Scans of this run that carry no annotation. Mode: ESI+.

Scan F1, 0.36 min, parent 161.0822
m/e: 161.0824,120.0559,93.0452,68.0501,96.0447,121.0633,95.0606,134.0712,119.0604,79.0295
Intensity: 100.0,80.7,59.2,27.6,23.7,22.5,21.8,17.0,17.0,8.0

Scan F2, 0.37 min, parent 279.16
m/e: 149.0234,71.0860,57.0705,219.0584
Intensity: 100.0,4.2,3.7,3.4

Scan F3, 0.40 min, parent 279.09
m/e: 149.0233,63.9006,279.0929,63.9044,219.0572,55.0783,115.0796
Intensity: 100.0,42.5,33.0,28.8,6.1,3.9,3.8

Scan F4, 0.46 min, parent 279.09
m/e: 149.0233,279.0941,219.0578,71.0864,57.0706,271.0192
Intensity: 100.0,26.4,4.9,4.6,4.0,3.6

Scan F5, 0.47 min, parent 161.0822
m/e: 161.0823,120.0558,93.0452,68.0501,121.0637,96.0448,95.0608,134.0715,119.0606,54.0345
Intensity: 100.0,79.4,62.8,39.2,27.4,27.2,23.4,22.7,20.0,17.6

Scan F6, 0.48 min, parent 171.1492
m/e: 89.0714,72.0451,171.1493,83.0860
Intensity: 100.0,64.1,58.4,26.6

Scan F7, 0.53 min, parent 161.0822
m/e: 120.0559,161.0828,93.0452,68.0501,121.0636,119.0608,96.0447,134.0714,95.0608,54.0345
Intensity: 100.0,90.5,67.3,47.9,33.4,24.2,23.9,13.0,12.9,11.6

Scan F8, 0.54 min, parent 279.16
m/e: 149.0235,219.0580,230.1641
Intensity: 100.0,4.6,3.8

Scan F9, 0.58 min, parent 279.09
m/e: 149.0233,279.0941,71.0860,57.0707
Intensity: 100.0,39.9,4.4,3.6

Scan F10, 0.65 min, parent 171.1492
m/e: 89.0715,171.1493,72.0451,83.0860,60.9464
Intensity: 100.0,92.2,69.2,21.5,5.1

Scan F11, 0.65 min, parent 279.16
m/e: 149.0234,63.9060,63.9098,219.0566,150.0265,213.8910,54.0825,64.9143
Intensity: 100.0,49.2,21.9,6.9,5.9,4.1,3.4,3.3

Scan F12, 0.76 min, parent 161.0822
m/e: 161.0823,120.0558,93.0452,68.0500,96.0447,121.0637,134.0712,119.0605,95.0608,92.0501
Intensity: 100.0,97.9,66.7,37.4,30.5,21.6,20.6,20.3,17.3,15.5

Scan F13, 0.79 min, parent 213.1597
m/e: 88.0762,64.2609,64.2573,61.6248,149.7065,50.0048,57.6159
Intensity: 100.0,62.0,14.3,5.2,5.2,5.0,4.9

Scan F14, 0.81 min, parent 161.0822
m/e: 161.0821,120.0558,93.0451,68.0501,121.0638,79.0296,96.0448,134.0713,119.0606,95.0607
Intensity: 100.0,84.1,61.8,38.4,28.8,23.3,20.2,19.7,18.0,16.3

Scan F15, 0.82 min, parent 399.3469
m/e: 147.1167,71.0860,101.0599,81.0702,95.0859,109.1008,57.0705,161.1325,111.0440,69.0704
Intensity: 100.0,99.5,92.1,87.9,86.8,60.6,46.7,44.4,43.2,39.6

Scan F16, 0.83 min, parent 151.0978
m/e: 111.0793,151.0976,110.0716,69.0453,109.0766,124.0871,68.0501,67.0297,134.0711,110.0836
Intensity: 100.0,99.4,42.0,19.1,13.5,13.3,10.4,9.3,8.9,7.3

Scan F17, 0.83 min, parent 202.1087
m/e: 161.0821,120.0557,202.1086,179.0926,162.0878,93.0451,121.0639,134.0712,79.0296
Intensity: 100.0,17.3,13.7,8.0,5.0,4.8,4.2,4.1,3.9

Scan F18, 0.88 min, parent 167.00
m/e: 120.0810,157.0110,134.9198,142.9669,79.0217,61.0113,121.0844,139.0003,152.9303,141.0161
Intensity: 100.0,65.6,49.7,33.6,29.5,18.2,13.4,13.2,12.3,10.9

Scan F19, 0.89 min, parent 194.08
m/e: 166.9953,194.0786,185.0059,116.9297,188.9245,61.0113,88.9527,134.9400,157.0109,103.9220
Intensity: 100.0,79.4,73.2,58.1,48.9,46.9,39.5,29.0,28.7,22.1

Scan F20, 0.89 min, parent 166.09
m/e: 120.0809,142.9669,114.9864,157.0109,79.0217,123.9915,62.0191,150.9510,61.0113,115.9643
Intensity: 100.0,34.2,19.1,18.9,14.3,9.9,9.5,7.9,4.7,4.5

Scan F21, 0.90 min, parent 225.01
m/e: 62.0191,165.0067,137.0117,71.9299,61.0113,146.9960,90.9481,55.9351,72.9377,118.9252
Intensity: 100.0,76.0,24.0,17.5,16.4,14.1,13.1,12.6,11.0,10.8

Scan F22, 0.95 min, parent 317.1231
m/e: 155.0702,85.0288,137.0595,119.0493,127.0392,97.0288,69.0340,61.0290,81.0339,91.0543
Intensity: 100.0,75.1,60.3,29.3,16.4,14.1,12.5,10.6,5.7,5.4

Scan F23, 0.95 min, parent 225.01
m/e: 62.0192,165.0067,137.0118,146.9962,71.9298,55.9351,61.0113,72.9378,90.9482,118.9251
Intensity: 100.0,90.5,30.1,15.9,15.7,12.9,12.3,12.0,11.9,10.6

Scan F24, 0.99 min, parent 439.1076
m/e: 231.0483,85.9800,148.9698,139.0390,153.0182
Intensity: 100.0,47.6,13.4,6.9,3.3

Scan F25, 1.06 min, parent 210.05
m/e: 194.0209,177.0181,210.0477,150.0312,181.0493,149.0234,195.0244,178.0216,137.0596,81.0704
Intensity: 100.0,93.4,49.9,46.1,34.3,18.3,17.0,16.9,15.6,14.2

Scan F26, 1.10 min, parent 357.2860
m/e: 227.1751,114.0915,244.2018,357.2856,340.2588,131.1179,209.1648,96.0812,339.2749,322.2483
Intensity: 100.0,94.2,52.1,44.6,32.5,31.8,24.0,13.6,13.1,10.5

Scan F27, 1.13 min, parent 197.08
m/e: 118.9250,90.9481,61.0113,134.9563,136.9354,72.9376,150.9510,105.9172,55.9352,79.0217
Intensity: 100.0,88.1,58.8,53.2,52.5,43.2,39.5,35.6,34.2,27.8

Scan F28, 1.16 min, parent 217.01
m/e: 157.0109,61.0113,139.0001,161.0596,202.0255,189.0546
Intensity: 100.0,11.6,6.0,4.1,3.2,3.0

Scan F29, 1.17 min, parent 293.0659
m/e: 219.0655,221.0448,159.0443,247.0604,187.0394,215.0343,193.0499,263.0553,85.0290,275.0555
Intensity: 100.0,93.7,86.3,82.4,78.7,77.1,52.4,45.0,41.9,39.2

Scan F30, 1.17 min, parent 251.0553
m/e: 205.0498,233.0448,219.0291,177.0549,191.0341,175.0392,147.0443,206.0537,173.0237,119.0495
Intensity: 100.0,67.4,36.1,32.0,26.5,20.0,13.5,7.8,7.6,6.8

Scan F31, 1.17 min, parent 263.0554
m/e: 195.0292,245.0448,175.0393,217.0499,147.0443,230.0213,235.0604,189.0550,207.0655,227.0343
Intensity: 100.0,40.4,34.0,26.6,21.8,18.8,16.8,15.2,14.9,12.5

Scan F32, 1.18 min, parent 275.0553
m/e: 159.0443,187.0392,219.0655,205.0498,233.0446,215.0342,247.0604,275.0553,204.0420,191.0704
Intensity: 100.0,88.6,80.3,51.3,47.0,44.6,44.5,38.3,28.8,24.4

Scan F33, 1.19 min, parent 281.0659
m/e: 197.0448,175.0393,235.0604,207.0655,245.0448,263.0553,193.0498,179.0343,147.0443,217.0499
Intensity: 100.0,58.7,49.1,41.7,36.3,34.2,30.4,26.0,23.3,15.6

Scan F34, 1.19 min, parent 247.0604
m/e: 159.0443,187.0393,219.0655,215.0342,247.0604,204.0420,232.0369,191.0706,131.0495,176.0470
Intensity: 100.0,99.9,88.1,70.8,61.3,39.5,32.0,27.4,23.7,22.6

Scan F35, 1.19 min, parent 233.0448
m/e: 205.0498,233.0447,177.0549,190.0264,162.0314,218.0213,173.0238,206.0531,145.0285,149.0600
Intensity: 100.0,53.4,27.4,23.7,14.6,11.0,8.0,7.8,3.8,3.6

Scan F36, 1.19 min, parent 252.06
m/e: 205.0499,233.0448,177.0549,219.0291,206.0533,191.0341,234.0481,175.0393,147.0444,173.0237
Intensity: 100.0,63.9,38.3,32.9,28.0,26.9,21.7,21.2,14.0,9.6

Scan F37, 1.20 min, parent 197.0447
m/e: 179.0342,197.0449,151.0393,182.0213,180.0374,123.0443
Intensity: 100.0,75.3,51.5,12.8,5.9,3.4

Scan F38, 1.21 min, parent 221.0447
m/e: 221.0448,193.0499,206.0213,178.0263,165.0550,161.0237,133.0287,194.0533,150.0315,207.0249
Intensity: 100.0,80.5,51.4,18.3,11.9,10.4,7.0,5.8,4.9,3.3

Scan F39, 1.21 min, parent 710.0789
m/e: 322.9851,321.9775,334.9851,418.0202,333.9774,400.0094,281.9822,287.9725,315.9663,221.0449
Intensity: 100.0,88.6,52.3,49.5,32.2,17.0,15.9,15.0,13.9,13.9

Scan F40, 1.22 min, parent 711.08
m/e: 322.9841,334.9842,321.9766,418.0193,333.9767,221.0443,323.9880,307.9612,400.0080,280.9738
Intensity: 100.0,52.6,40.5,18.9,15.1,11.7,10.3,9.9,8.6,8.2

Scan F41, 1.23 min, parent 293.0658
m/e: 219.0651,221.0442,247.0597,159.0439,187.0389,215.0340,263.0545,193.0495,275.0548,195.0286
Intensity: 100.0,87.2,86.5,83.7,82.0,74.8,52.5,49.6,44.7,38.1

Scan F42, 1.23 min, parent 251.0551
m/e: 205.0495,233.0444,177.0546,219.0287,191.0338,175.0389,147.0440,173.0234,206.0528,119.0493
Intensity: 100.0,65.8,34.8,32.9,23.7,20.2,12.2,7.8,7.4,7.3

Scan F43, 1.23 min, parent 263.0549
m/e: 195.0288,245.0443,175.0389,217.0495,147.0440,230.0210,235.0600,207.0652,189.0546,227.0336
Intensity: 100.0,39.2,35.2,27.0,21.5,17.5,15.8,15.0,13.4,11.9

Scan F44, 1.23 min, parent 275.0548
m/e: 159.0440,187.0389,219.0650,260.0315,275.0547,233.0442,205.0493,247.0599,215.0338,204.0416
Intensity: 100.0,87.8,82.3,61.3,58.2,56.4,56.1,48.7,42.4,30.2

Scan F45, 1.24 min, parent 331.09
m/e: 182.0531,234.0481,181.0498,206.0530,222.0481,192.0374,220.0687,264.0584,248.0633,198.0479
Intensity: 100.0,88.5,86.2,70.3,65.8,64.0,59.8,55.3,53.9,45.8

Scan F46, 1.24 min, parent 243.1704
m/e: 114.0917,85.0653,113.0601,131.1180,115.0951,208.1332
Intensity: 100.0,36.3,25.8,12.9,4.0,3.3

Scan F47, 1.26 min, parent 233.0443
m/e: 205.0495,233.0444,177.0546,190.0261,218.0210,162.0312,173.0239,206.0529,145.0285,181.0495
Intensity: 100.0,60.5,28.1,26.6,13.0,12.8,8.6,8.4,4.2,4.0

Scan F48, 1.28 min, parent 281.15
m/e: 281.1470,175.0389,197.0446,207.0651,235.0600,193.0497,245.0444,263.0550,55.0186,181.0493
Intensity: 100.0,31.8,17.3,11.8,11.4,10.3,7.9,7.2,6.2,6.1

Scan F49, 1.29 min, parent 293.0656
m/e: 219.0651,221.0444,159.0441,247.0600,187.0389,215.0339,263.0549,193.0497,85.0289,275.0549
Intensity: 100.0,89.5,86.6,85.7,77.2,76.9,50.5,46.6,42.5,39.3

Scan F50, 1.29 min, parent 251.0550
m/e: 205.0495,233.0444,177.0546,219.0287,191.0339,175.0390,147.0441,173.0235,206.0531,119.0493
Intensity: 100.0,70.8,35.9,34.8,24.4,20.0,12.9,9.0,7.3,7.0

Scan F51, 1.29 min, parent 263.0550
m/e: 195.0288,175.0389,245.0442,217.0495,147.0441,235.0598,230.0210,207.0654,189.0547,263.0550
Intensity: 100.0,72.1,45.1,29.9,23.9,23.1,22.1,18.6,15.6,13.4

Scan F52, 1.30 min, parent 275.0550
m/e: 159.0440,260.0314,187.0388,219.0651,275.0549,233.0441,205.0493,247.0599,215.0336,232.0366
Intensity: 100.0,90.6,80.0,77.7,72.9,57.5,55.3,47.1,45.6,36.1

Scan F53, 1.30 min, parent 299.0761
m/e: 181.0494,175.0388,235.0606,207.0644,209.0443,191.0340,193.0499,263.0552,177.0184,55.0185
Intensity: 100.0,95.7,28.8,27.2,22.8,20.7,19.2,16.6,16.4,16.2

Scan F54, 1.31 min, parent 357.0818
m/e: 219.0286,233.0447,191.0338,167.0338,261.0388,85.0289,195.0286,205.0502,177.0180,237.0392
Intensity: 100.0,80.1,68.3,62.5,56.4,53.3,51.0,43.7,39.2,36.3

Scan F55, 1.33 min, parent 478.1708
m/e: 209.0443,121.0650,239.0549,221.0443,275.0547,69.0341,305.0657,235.0599,138.0913,231.0648
Intensity: 100.0,65.7,55.6,41.8,40.5,29.5,15.4,12.8,12.7,8.2

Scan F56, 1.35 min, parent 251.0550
m/e: 205.0493,233.0442,219.0286,177.0545,191.0336,175.0388,147.0440,173.0235,206.0528,190.0260
Intensity: 100.0,72.6,38.4,33.8,29.2,20.0,11.8,8.0,7.3,6.9

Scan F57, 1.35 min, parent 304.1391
m/e: 142.0862,184.0967,85.0288,97.0287,69.0704,114.0915,208.0965,109.0285,127.0391,69.0341
Intensity: 100.0,93.9,72.9,48.7,22.8,18.2,17.5,14.4,13.4,12.7

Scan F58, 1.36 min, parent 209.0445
m/e: 177.0182,209.0444,133.0284,181.0493,177.0544,191.0338,194.0207,150.0311,84.0449,203.9383
Intensity: 100.0,69.8,37.0,31.0,29.4,24.2,24.0,23.5,22.4,22.0

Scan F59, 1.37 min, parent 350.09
m/e: 185.0420,147.0441,187.0362,267.0437,293.0596,186.0451,321.0551,303.0438,279.0443,188.0396
Intensity: 100.0,61.7,37.2,21.5,18.4,14.1,10.3,6.4,6.2,5.8

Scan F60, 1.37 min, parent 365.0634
m/e: 219.0178,237.0288,98.9758,239.0211,147.0445,281.0773,146.0493,299.8203,170.9959,274.8878
Intensity: 100.0,86.9,33.1,28.0,17.6,17.2,16.6,14.6,14.5,14.4

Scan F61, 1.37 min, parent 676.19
m/e: 185.0420,349.0891,187.0361,350.0925,186.0449,188.0398
Intensity: 100.0,57.2,35.5,15.7,12.0,3.1

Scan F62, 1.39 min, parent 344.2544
m/e: 114.0915,227.1752,131.1179,326.2433,228.1591,244.2018,327.2267,96.0813,89.0600,214.1435
Intensity: 100.0,34.6,18.3,13.5,12.0,11.9,11.9,6.2,3.7,3.4

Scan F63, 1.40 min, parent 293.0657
m/e: 219.0650,247.0601,159.0439,221.0443,187.0387,215.0333,63.9965,85.0289,193.0494,195.0287
Intensity: 100.0,84.8,81.3,79.2,74.1,71.0,68.1,45.3,41.5,39.6

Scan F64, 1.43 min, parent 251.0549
m/e: 205.0493,233.0441,177.0544,219.0285,191.0336,175.0387,147.0439,190.0262,206.0546,119.0489
Intensity: 100.0,69.9,39.9,38.5,26.5,18.5,15.0,9.7,8.2,8.0

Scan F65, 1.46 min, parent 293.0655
m/e: 219.0648,247.0599,221.0442,159.0436,187.0388,215.0336,275.0552,233.0452,85.0285,195.0285
Intensity: 100.0,82.5,79.3,64.4,64.3,46.8,33.9,33.0,32.4,32.3

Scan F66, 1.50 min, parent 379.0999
m/e: 185.0418,217.0472,379.0976,147.0436,124.0541
Intensity: 100.0,26.4,12.8,12.7,3.1

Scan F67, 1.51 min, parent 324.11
m/e: 246.9385,228.9280,245.9314,194.1177,152.1071,263.9418,221.7777,290.7201,69.0928,163.0389
Intensity: 100.0,95.0,71.1,40.9,34.3,30.5,21.5,20.2,18.8,17.7

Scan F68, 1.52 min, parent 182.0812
m/e: 164.0704,182.0810,136.0756,108.0810,125.0598,126.0550,154.0863,123.0441,126.0914,81.0703
Intensity: 100.0,88.3,87.0,42.4,35.3,29.3,29.2,22.7,22.5,22.3

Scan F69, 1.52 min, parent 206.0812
m/e: 178.0862,206.0809,150.0913,95.0495,67.0548,64.0788,108.0811,110.0601,179.0898,122.0962
Intensity: 100.0,36.0,25.1,10.9,8.5,8.2,7.4,6.0,5.1,3.7

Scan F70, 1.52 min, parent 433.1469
m/e: 205.0469,236.0652,191.9538,433.1459,280.9975,185.9638,204.9616,209.9642,206.0501,217.9696
Intensity: 100.0,60.8,48.7,15.6,8.6,6.4,6.3,3.7,3.6,3.5

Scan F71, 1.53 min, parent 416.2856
m/e: 89.0601,133.0857,87.0447,51.9412
Intensity: 100.0,32.9,4.2,3.8

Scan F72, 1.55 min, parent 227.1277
m/e: 85.0652,149.0960,131.0856,191.1064,163.1116,167.1064,209.1172,145.1011,121.1011,71.0498
Intensity: 100.0,77.3,62.4,50.0,34.6,32.9,31.2,29.3,20.5,19.5

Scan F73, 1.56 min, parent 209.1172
m/e: 149.0960,131.0855,191.1066,107.0857,121.1013,209.1170,177.0181,163.1116,125.0961,145.1010
Intensity: 100.0,46.2,40.6,34.7,34.4,33.4,32.7,30.3,29.6,29.5

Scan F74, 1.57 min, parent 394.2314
m/e: 394.2310,266.1836,267.1872,377.2048
Intensity: 100.0,30.6,2.1,1.5

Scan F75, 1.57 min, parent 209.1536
m/e: 149.0960,125.0962,107.0858,151.1116,121.1013,131.0855,209.1533,191.1065,191.1427,177.0181
Intensity: 100.0,59.5,41.0,34.5,34.0,31.9,31.7,27.5,22.7,22.2

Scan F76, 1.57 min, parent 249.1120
m/e: 249.1120,159.0804,187.0753,131.0856,204.0780,189.0909,161.0960,129.0700,157.0648,171.0799
Intensity: 100.0,73.4,53.4,35.4,34.6,29.1,23.9,21.5,19.0,18.8

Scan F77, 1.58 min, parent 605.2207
m/e: 605.2203,443.1675,411.1399,427.1363,442.1588,444.1718,397.1270,193.2110,436.0803,86.9708
Intensity: 100.0,78.4,18.9,18.8,14.6,5.3,4.4,4.0,4.0,3.8

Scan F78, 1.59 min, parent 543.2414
m/e: 543.2410,411.1982,333.0790,412.2007,335.0942,275.0730,389.1414,334.0836,288.1858,290.1144
Intensity: 100.0,10.7,5.4,4.6,4.1,2.6,1.4,1.2,0.7,0.7

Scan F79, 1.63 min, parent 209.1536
m/e: 125.0961,149.0960,151.1116,209.1534,107.0858,97.1015,121.1013,191.1429,153.0908,95.0858
Intensity: 100.0,44.1,34.5,33.8,26.0,25.4,22.5,22.1,18.2,16.6

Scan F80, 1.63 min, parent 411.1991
m/e: 411.1985,84.0449,233.0449,209.0446,102.0552
Intensity: 100.0,4.1,1.4,1.3,0.6

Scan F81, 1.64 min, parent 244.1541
m/e: 114.0915,85.0653,113.0599,132.1019,115.0950
Intensity: 100.0,75.1,47.1,16.7,3.5

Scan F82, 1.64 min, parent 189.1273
m/e: 189.1274,161.1324,119.0857,174.1040,147.1168,171.1168,147.0804,105.0702,133.1012,156.0934
Intensity: 100.0,27.8,26.7,25.0,22.6,20.8,17.5,11.3,11.3,9.5

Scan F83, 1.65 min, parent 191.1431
m/e: 191.1430,149.0961,107.0859,121.1013,173.1325,95.0860,135.0805,147.1168,121.0650,149.1324
Intensity: 100.0,74.0,32.8,26.1,23.7,16.5,16.0,15.5,13.7,13.5

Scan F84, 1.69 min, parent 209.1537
m/e: 125.0962,149.0961,151.1116,209.1534,107.0858,191.1429,121.1013,153.0909,149.1324,163.1482
Intensity: 100.0,74.8,60.4,54.9,42.2,31.8,31.0,28.6,23.5,22.8

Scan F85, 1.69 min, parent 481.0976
m/e: 153.0181,233.0442,191.0337,263.0547,195.0287,197.0443,205.0493,247.0598,219.0651,245.0442
Intensity: 100.0,23.1,16.0,14.6,14.4,11.5,9.8,8.7,8.7,8.1

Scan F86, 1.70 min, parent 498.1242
m/e: 153.0182,233.0445,263.0545,64.0190,197.0447,195.0284,191.0335,251.0546,223.0597,205.0487
Intensity: 100.0,41.9,36.8,21.6,20.3,18.9,18.5,16.6,15.3,12.1

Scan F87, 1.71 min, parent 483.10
m/e: 153.0181,154.0215,234.0475,233.0441,191.0338,195.0286,192.0372,264.0577,155.0226,196.0321
Intensity: 100.0,45.5,18.1,15.6,14.7,13.5,11.8,11.6,10.8,10.7

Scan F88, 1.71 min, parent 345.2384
m/e: 114.0915,228.1591,137.0596,327.2273,132.1018,245.1856,227.1752,96.0811,229.1621,115.0948
Intensity: 100.0,55.3,21.6,20.8,16.5,15.3,8.7,8.4,4.1,3.4

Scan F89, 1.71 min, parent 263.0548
m/e: 195.0287,245.0440,147.0440,175.0388,217.0494,235.0600,207.0649,230.0205,189.0544,220.0360
Intensity: 100.0,48.7,40.9,32.2,26.6,23.6,19.8,19.0,18.2,15.4

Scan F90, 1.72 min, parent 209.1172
m/e: 149.0960,131.0855,107.0858,121.1014,203.9382,177.0182,145.1009,163.1115,121.0648,209.1168
Intensity: 100.0,82.1,52.8,44.6,42.3,41.7,36.8,32.2,32.0,31.7

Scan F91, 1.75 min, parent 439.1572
m/e: 439.1565,307.1147,114.0914,308.1190
Intensity: 100.0,13.0,0.5,0.5

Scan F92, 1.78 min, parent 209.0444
m/e: 209.0443,177.0181,194.0208,150.0310,181.0493,149.0960,131.0855,149.0233,165.0545,121.0650
Intensity: 100.0,37.4,34.0,16.7,13.7,8.5,5.9,5.7,5.5,4.9

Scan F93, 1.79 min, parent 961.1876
m/e: 153.0181,209.0443,275.0547,181.0494,247.0599,233.0441,293.0655,251.0550,85.0289,154.0214
Intensity: 100.0,23.0,10.2,7.8,5.7,5.3,4.7,4.0,3.6,3.1

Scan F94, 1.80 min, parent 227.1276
m/e: 85.0652,149.0959,191.1064,131.0855,167.1064,145.1011,163.1116,121.1012,209.1169,107.0857
Intensity: 100.0,73.0,59.3,55.3,39.5,28.1,27.6,26.9,26.1,20.1

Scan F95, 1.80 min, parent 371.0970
m/e: 233.0442,205.0494,247.0599,181.0493,275.0546,85.0288,219.0649,191.0336,177.0181,197.0443
Intensity: 100.0,91.5,74.2,65.6,64.4,51.2,49.7,45.9,39.9,39.0

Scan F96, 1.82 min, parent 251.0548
m/e: 205.0495,233.0443,177.0546,219.0287,191.0338,175.0389,147.0440,206.0535,173.0234,190.0261
Intensity: 100.0,68.1,35.9,35.2,30.9,20.9,12.8,7.4,7.3,6.5

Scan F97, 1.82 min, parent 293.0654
m/e: 243.0286,219.0650,247.0599,263.0547,215.0338,275.0547,293.0655,260.0313,221.0441,205.0495
Intensity: 100.0,64.9,60.6,46.7,39.8,38.9,30.0,28.4,27.7,25.0

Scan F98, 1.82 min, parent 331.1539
m/e: 151.0753,137.0597,227.1064,255.1012,189.0910,253.1223,195.0806,163.0754,253.0857,119.0493
Intensity: 100.0,86.3,54.7,34.3,27.9,27.0,26.4,25.9,23.2,19.5

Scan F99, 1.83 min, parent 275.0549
m/e: 275.0548,229.0494,260.0315,257.0443,247.0599,219.0650,215.0337,199.0390,243.0286,159.0441
Intensity: 100.0,91.6,81.1,76.1,69.6,68.3,64.5,61.6,58.9,58.4

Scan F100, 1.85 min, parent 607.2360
m/e: 445.1827,189.0520,607.2354,444.1756,446.1849,190.0579,299.0548,429.1503
Intensity: 100.0,56.1,27.2,17.5,9.6,7.5,7.0,6.7

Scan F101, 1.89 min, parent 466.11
m/e: 303.0497,304.0530,85.0289,97.0288,69.0342,305.0552
Intensity: 100.0,33.9,12.5,4.8,3.3,3.2

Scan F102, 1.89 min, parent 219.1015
m/e: 189.0909,174.0675,219.1016,201.0910,159.0804,131.0856,159.0065,157.0647,141.0701,169.0650
Intensity: 100.0,51.2,45.5,41.6,31.0,30.0,24.3,17.5,15.5,14.2

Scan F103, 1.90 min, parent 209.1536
m/e: 125.0961,149.0959,209.1533,151.1116,107.0857,203.9380,177.0180,191.1426,97.1015,153.0909
Intensity: 100.0,39.8,33.0,30.0,26.7,26.2,25.8,25.0,22.7,21.0

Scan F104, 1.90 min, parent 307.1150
m/e: 307.1157,114.0916,177.0542,194.8446,61.0112,63.0572,172.2179
Intensity: 100.0,23.8,14.0,6.5,6.0,5.4,5.3

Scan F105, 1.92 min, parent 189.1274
m/e: 189.1272,171.1165,147.1166,156.0931,145.1011,64.0773,119.0856,159.1164,174.0676,174.1030
Intensity: 100.0,74.0,31.0,30.8,19.7,18.5,16.0,12.4,11.9,11.5

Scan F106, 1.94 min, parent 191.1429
m/e: 191.1428,149.0959,107.0857,173.1323,121.1012,147.1167,135.0803,133.1011,95.0858,131.0855
Intensity: 100.0,56.1,31.3,28.8,27.1,15.7,14.9,14.6,14.3,14.1

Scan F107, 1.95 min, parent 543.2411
m/e: 543.2409,411.1988,335.0935,412.2018
Intensity: 100.0,12.7,1.5,1.4

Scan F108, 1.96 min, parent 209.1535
m/e: 125.0962,149.0960,151.1118,209.1535,191.1429,107.0858,121.1014,153.0909,163.1479,97.1016
Intensity: 100.0,47.9,42.7,41.6,37.6,36.5,28.4,24.2,24.0,22.2

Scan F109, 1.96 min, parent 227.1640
m/e: 125.0962,107.0858,153.0911,69.0341,109.1013,121.1013,209.1536,83.0496,95.0859,149.0961
Intensity: 100.0,28.5,18.7,16.7,15.7,15.3,14.7,13.9,13.6,13.5

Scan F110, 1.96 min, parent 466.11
m/e: 303.0497,304.0529,85.0288,97.0287,305.0554,69.0341
Intensity: 100.0,32.1,13.2,4.3,3.8,3.1

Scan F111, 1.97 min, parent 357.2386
m/e: 114.0916,85.0653,228.1594,208.1331,113.0599,96.0810,132.1019,245.1859,227.1753,190.1229
Intensity: 100.0,23.8,21.2,17.2,16.4,11.1,10.0,6.6,6.5,6.2

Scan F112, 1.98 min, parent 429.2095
m/e: 429.2084,411.1979,267.1558,412.1998,181.0490,249.1462,114.0915,309.1674
Intensity: 100.0,20.2,3.3,2.1,1.2,1.0,0.9,0.6

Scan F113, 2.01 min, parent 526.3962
m/e: 114.0915,227.1749,228.1588,244.2017,209.1648,340.2584,341.2411,339.2740,96.0812,226.1906
Intensity: 100.0,19.7,14.3,8.3,7.4,7.2,6.2,4.8,4.7,4.6

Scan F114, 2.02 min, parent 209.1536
m/e: 83.0496,125.0962,149.0960,203.9382,107.0857,177.0181,121.1012,151.1117,209.1531,194.0207
Intensity: 100.0,88.2,85.4,82.8,79.8,74.9,66.1,65.2,63.7,62.2

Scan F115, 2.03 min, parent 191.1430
m/e: 191.1428,173.1324,107.0857,135.0803,131.0855,83.0496,69.0340,121.1012,133.1011,147.1167
Intensity: 100.0,22.7,21.0,15.6,14.4,13.9,13.5,13.2,13.1,10.5

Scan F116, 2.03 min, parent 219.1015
m/e: 189.0907,219.1013,201.0908,174.0672,159.0804,131.0855,159.0067,157.0648,134.9562,157.0110
Intensity: 100.0,50.0,44.1,43.9,31.5,31.4,25.9,20.1,18.5,16.3

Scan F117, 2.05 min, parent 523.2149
m/e: 523.2148,335.0951,391.1724,336.1016,282.7591
Intensity: 100.0,29.0,5.7,2.1,1.6

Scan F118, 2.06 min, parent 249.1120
m/e: 249.1120,159.0804,187.0753,131.0856,204.0780,189.0908,231.1014,161.0961,129.0699,157.0647
Intensity: 100.0,74.0,55.6,36.0,35.4,26.9,22.7,22.4,20.4,15.4

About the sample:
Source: Euphorbiaceae
MS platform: Q-Exactive Plus
Preparation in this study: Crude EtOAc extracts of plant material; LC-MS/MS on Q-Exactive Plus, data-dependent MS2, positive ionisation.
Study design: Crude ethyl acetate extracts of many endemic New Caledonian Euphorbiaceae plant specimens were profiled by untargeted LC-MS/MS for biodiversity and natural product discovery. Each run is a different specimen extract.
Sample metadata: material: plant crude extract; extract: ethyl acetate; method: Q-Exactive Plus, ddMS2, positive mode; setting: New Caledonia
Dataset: New Caledonian Euphorbiaceae part2
